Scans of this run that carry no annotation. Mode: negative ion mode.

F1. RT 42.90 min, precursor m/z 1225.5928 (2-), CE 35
(1207.561;100)
(1194.511;43)
(1185.851;11)
(1126.026;10)
(1198.481;10)
(1303.640;9)
(1161.739;9)
(1071.134;9)
(1027.837;7)
(1192.617;7)
(659.482;7)
(1203.688;5)
(1164.938;5)
(701.413;4)
(1199.257;4)
(621.297;4)
(1018.526;4)
(1210.495;4)
(1209.054;4)
(1829.656;3)
(1160.844;3)
(1036.625;3)
(554.406;3)
(591.740;3)
(1019.472;2)
(1183.466;2)
(1188.767;2)
(1695.507;2)

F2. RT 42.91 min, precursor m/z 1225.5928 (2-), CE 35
(1208.259;100)
(1194.959;8)
(1185.754;7)
(1193.013;7)
(1195.706;6)
(1019.100;5)
(1203.959;5)
(1202.011;4)
(1186.685;4)
(1028.775;4)
(1111.935;3)
(1202.964;3)
(1027.911;3)
(1172.590;2)
(1211.173;2)
(1015.112;2)

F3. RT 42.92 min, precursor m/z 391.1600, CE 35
(329.185;100)
(347.323;79)
(372.989;65)
(289.035;58)
(353.275;57)
(249.131;54)
(355.929;48)
(324.149;40)
(160.814;38)
(264.196;37)
(376.656;35)
(208.216;31)
(317.256;31)
(346.032;26)
(344.917;26)
(361.151;25)
(295.225;22)
(240.952;18)
(289.844;18)
(335.361;16)
(186.970;16)
(291.209;14)
(260.078;13)
(301.199;13)
(142.868;12)
(303.358;12)
(363.966;11)
(323.123;10)

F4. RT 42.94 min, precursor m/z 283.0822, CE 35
(122.997;100)
(267.073;35)
(242.023;9)
(241.135;7)
(249.118;2)

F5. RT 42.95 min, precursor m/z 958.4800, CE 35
(940.470;100)
(941.636;40)
(923.347;21)
(896.440;17)
(467.002;10)
(914.450;7)
(936.383;7)
(511.221;7)
(844.448;5)
(924.410;4)
(834.732;4)
(921.474;4)
(617.489;3)
(928.106;3)
(934.071;3)
(423.319;3)
(862.345;3)
(674.074;3)
(895.473;3)
(785.988;3)
(854.400;3)
(910.524;3)
(373.353;2)
(916.703;2)
(918.498;2)
(836.763;2)

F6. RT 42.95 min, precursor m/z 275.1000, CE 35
(126.985;100)
(257.115;43)
(109.021;16)
(231.130;16)
(146.943;14)
(239.133;12)
(259.868;7)
(214.083;5)
(215.120;4)
(204.880;3)
(138.885;3)
(259.190;2)

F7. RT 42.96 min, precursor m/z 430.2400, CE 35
(399.343;100)
(400.401;89)
(411.307;40)
(412.248;38)
(393.869;11)
(413.171;11)
(386.161;5)
(268.017;5)
(149.000;5)
(383.956;4)
(395.171;4)
(370.355;4)
(311.051;3)
(202.095;3)
(415.005;3)
(391.981;2)
(387.332;2)

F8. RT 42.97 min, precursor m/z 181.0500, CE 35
(162.982;100)
(136.968;97)
(100.868;13)
(88.939;8)
(118.982;8)
(148.992;3)
(143.034;3)
(112.961;3)
(131.000;3)
(114.978;3)

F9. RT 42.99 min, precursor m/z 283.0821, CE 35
(122.925;100)
(267.044;16)
(241.941;6)
(240.998;4)
(268.077;2)

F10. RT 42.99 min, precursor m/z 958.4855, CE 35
(940.428;100)
(941.569;22)
(511.329;15)
(467.365;10)
(896.551;9)
(923.720;7)
(924.557;7)
(529.462;6)
(914.753;6)
(914.089;3)
(910.513;3)
(546.730;3)
(922.974;2)
(844.503;2)
(428.402;2)
(836.703;2)
(485.258;2)

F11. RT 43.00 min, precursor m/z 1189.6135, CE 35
(1171.582;100)
(1153.442;42)
(1058.638;25)
(1040.581;25)
(1158.461;17)
(1154.352;11)
(1136.567;9)
(875.241;5)
(1056.304;5)
(765.179;4)
(943.333;4)
(1135.569;4)
(1141.285;4)
(767.508;3)
(924.629;3)
(1023.469;2)
(1172.500;2)
(1022.260;2)

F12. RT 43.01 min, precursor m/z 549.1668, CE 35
(503.190;100)
(341.052;16)
(531.234;16)
(505.209;10)
(504.340;9)
(161.034;6)
(458.820;5)
(443.154;5)
(493.247;4)
(512.852;4)
(477.464;4)
(463.139;3)
(372.050;3)
(272.060;3)
(532.109;3)
(514.232;2)
(489.158;2)
(460.538;2)
(437.026;2)

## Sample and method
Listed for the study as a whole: food metagenome, blank sample
Instrument: LTQ-FT (Thermo Fisher Scientific)
Sample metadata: food: Pork sausage Vienna; organism: food metagenome
Data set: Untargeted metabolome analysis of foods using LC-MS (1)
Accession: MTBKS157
